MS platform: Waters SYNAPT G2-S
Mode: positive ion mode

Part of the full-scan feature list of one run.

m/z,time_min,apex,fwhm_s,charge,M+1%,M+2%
171.100,12.96,5.4e2,96,-,-,-
164.118,12.96,3.0e2,36,-,-,-
206.190,12.96,2.9e2,39,-,-,-
152.120,12.96,2.3e2,50,-,-,-
199.096,12.96,2.2e2,52,-,-,-
689.533,12.96,1.6e2,39,-,-,-
740.642,12.96,1.4e2,32,-,-,-
405.174,12.96,1.2e2,31,-,-,-
181.097,12.96,1.2e2,32,-,-,-
261.146,13.04,3.4e2,16,-,-,-
249.147,13.04,3.2e2,21,-,-,-
274.170,13.04,3.0e2,39,-,-,-
126.078,13.04,2.4e2,74,-,-,-
241.182,13.04,2.1e2,27,-,-,-
153.103,13.04,2.1e2,83,-,-,-
261.131,13.10,9.7e2,283,-,-,-
289.153,13.10,5.2e2,62,-,-,-
824.759,13.10,3.2e2,47,-,-,-
287.148,13.10,3.1e2,86,-,-,-
293.210,13.10,2.0e2,23,-,-,-
191.104,13.10,1.6e2,71,-,-,-
731.578,13.10,1.4e2,19,-,-,-
138.103,13.17,7.2e2,15,-,-,-
102.128,13.17,6.1e2,20,-,-,-
746.595,13.17,4.2e2,28,-,-,-
309.204,13.17,4.1e2,23,-,-,-
442.298,13.17,2.7e2,28,-,-,-
601.517,13.17,2.3e2,78,-,-,-
178.098,13.17,1.1e2,44,-,-,-
273.167,13.23,2.4e3,248,-,-,-
371.163,13.23,2.1e3,31,1,24,-
413.265,13.23,2.0e3,20,1,21,-
301.075,13.23,9.0e2,28,-,-,-
110.072,13.23,6.7e2,59,-,-,-
107.967,13.23,6.6e2,31,-,-,-
350.254,13.23,6.6e2,23,-,-,-
293.174,13.23,5.9e2,15,-,-,-
216.128,13.23,5.6e2,36,-,-,-
239.089,13.23,5.2e2,110,-,-,-
317.122,13.23,4.5e2,12,-,-,-
259.116,13.23,3.8e2,66,-,-,-
285.132,13.23,3.8e2,15,-,-,-
313.235,13.23,3.7e2,15,-,-,-
305.157,13.23,3.2e2,12,-,-,-
313.164,13.23,2.9e2,28,-,-,-
135.093,13.23,2.1e2,31,-,-,-
122.097,13.29,2.4e3,253,-,-,-
242.926,13.29,2.4e3,23,-,-,-
216.923,13.29,2.2e3,15,-,-,-
194.118,13.29,2.0e3,15,-,-,-
144.983,13.29,1.2e3,36,-,-,-
148.087,13.29,1.2e3,20,-,-,-
271.167,13.29,1.0e3,23,-,-,-
165.114,13.29,1.0e3,28,-,-,-
231.122,13.29,9.6e2,16,-,-,-
184.887,13.29,8.6e2,23,-,-,-
255.121,13.29,5.3e2,55,-,-,-
166.098,13.29,5.1e2,87,-,-,-
178.122,13.29,3.9e2,20,-,-,-
105.954,13.37,9.9e2,33,-,-,-
146.981,13.37,6.4e2,28,-,-,-
238.884,13.43,2.5e3,12,-,-,-
103.956,13.43,2.0e3,33,-,-,-
121.958,13.43,1.8e3,16,-,-,-
133.064,13.43,1.0e3,25,-,-,-
156.891,13.43,9.8e2,20,-,-,-
134.942,13.43,9.8e2,31,-,-,-
137.965,13.43,9.6e2,28,-,-,-
161.982,13.43,6.1e2,16,-,-,-
108.962,13.51,2.2e3,16,-,-,-
122.965,13.51,1.2e3,20,-,-,-
109.970,13.51,9.6e2,24,-,-,-
282.221,13.51,4.0e2,64,-,-,-
220.113,13.51,3.7e2,40,-,-,-
127.980,13.56,4.5e2,60,-,-,-
239.958,13.64,7.0e2,36,-,-,-
115.979,13.64,4.0e2,33,-,-,-
112.980,13.64,3.0e2,67,-,-,-
154.991,13.64,2.1e2,28,-,-,-
230.890,13.70,1.7e3,36,-,-,-
192.922,13.70,8.4e2,35,-,-,-
181.987,13.70,3.9e2,20,-,-,-
116.976,13.76,1.3e3,28,-,-,-
111.969,13.76,1.1e3,33,-,-,-
160.965,13.76,5.1e2,28,-,-,-
162.937,13.76,4.4e2,31,-,-,-
258.886,13.76,3.8e2,62,-,-,-
202.896,13.76,1.6e2,39,-,-,-
141.959,13.83,2.4e3,55,-,-,-
135.993,13.83,6.8e2,39,-,-,-
173.931,13.83,6.7e2,62,-,-,-
114.066,13.83,3.9e2,24,-,-,-
128.972,13.83,3.7e2,21,-,-,-
169.911,13.83,3.3e2,40,-,-,-
172.862,13.83,3.0e2,44,-,-,-
263.872,13.83,2.7e2,47,-,-,-
142.967,13.89,1.6e3,36,-,-,-
201.888,13.89,1.2e3,67,-,-,-
131.951,13.89,1.2e3,51,-,-,-
262.857,13.89,7.7e2,60,-,-,-
219.898,13.89,6.0e2,51,-,-,-
303.886,13.89,5.3e2,23,-,-,-
269.920,13.89,4.5e2,21,-,-,-
291.864,13.89,3.2e2,31,-,-,-
153.921,13.89,1.9e2,28,-,-,-
159.957,13.97,1.7e3,44,-,-,-
124.956,13.97,7.4e2,55,-,-,-
193.938,13.97,5.0e2,41,-,-,-
411.756,13.97,4.2e2,40,-,-,-
180.989,13.97,3.7e2,28,-,-,-
217.859,13.97,3.3e2,36,-,-,-
145.106,13.97,3.0e2,55,-,-,-
337.860,13.97,3.0e2,24,-,-,-
326.867,13.97,2.6e2,20,-,-,-
129.983,13.97,2.5e2,28,-,-,-
386.838,13.97,2.5e2,24,-,-,-
255.943,13.97,2.1e2,16,-,-,-
172.923,13.97,2.0e2,31,-,-,-
266.915,14.03,6.4e2,75,-,-,-
367.827,14.03,6.0e2,44,-,-,-
201.927,14.03,3.3e2,28,-,-,-
183.958,14.03,2.5e2,24,-,-,-
204.950,14.03,1.9e2,36,-,-,-
224.030,14.03,1.7e2,39,-,-,-
155.960,14.10,2.4e2,28,-,-,-
221.897,14.10,2.3e2,15,-,-,-
447.810,14.10,1.7e2,28,-,-,-
196.914,14.16,5.7e2,24,-,-,-
445.803,14.16,4.0e2,36,-,-,-
407.824,14.16,3.9e2,36,-,-,-
290.857,14.16,3.7e2,52,-,-,-
194.942,14.16,3.1e2,36,-,-,-
233.881,14.16,1.6e2,20,-,-,-
297.875,14.22,3.6e2,40,-,-,-
131.963,14.22,3.5e2,28,-,-,-
408.853,14.22,2.7e2,31,-,-,-
157.898,14.22,2.3e2,51,-,-,-
274.890,14.22,2.2e2,28,-,-,-
127.974,14.22,1.8e2,23,-,-,-
193.420,14.22,1.6e2,51,-,-,-
441.793,14.22,1.3e2,24,-,-,-
248.905,14.30,4.3e2,55,-,-,-
228.884,14.30,2.2e2,39,-,-,-
130.978,14.35,2.2e2,40,-,-,-
192.928,14.43,3.3e2,44,-,-,-
311.933,14.43,2.2e2,34,-,-,-
345.855,14.43,1.7e2,20,-,-,-
169.933,14.49,4.0e2,59,-,-,-
288.925,14.49,2.7e2,28,-,-,-
361.819,14.49,1.6e2,52,-,-,-
405.784,14.49,1.4e2,32,-,-,-
193.930,14.56,4.2e2,63,-,-,-
288.914,14.62,3.7e2,28,-,-,-
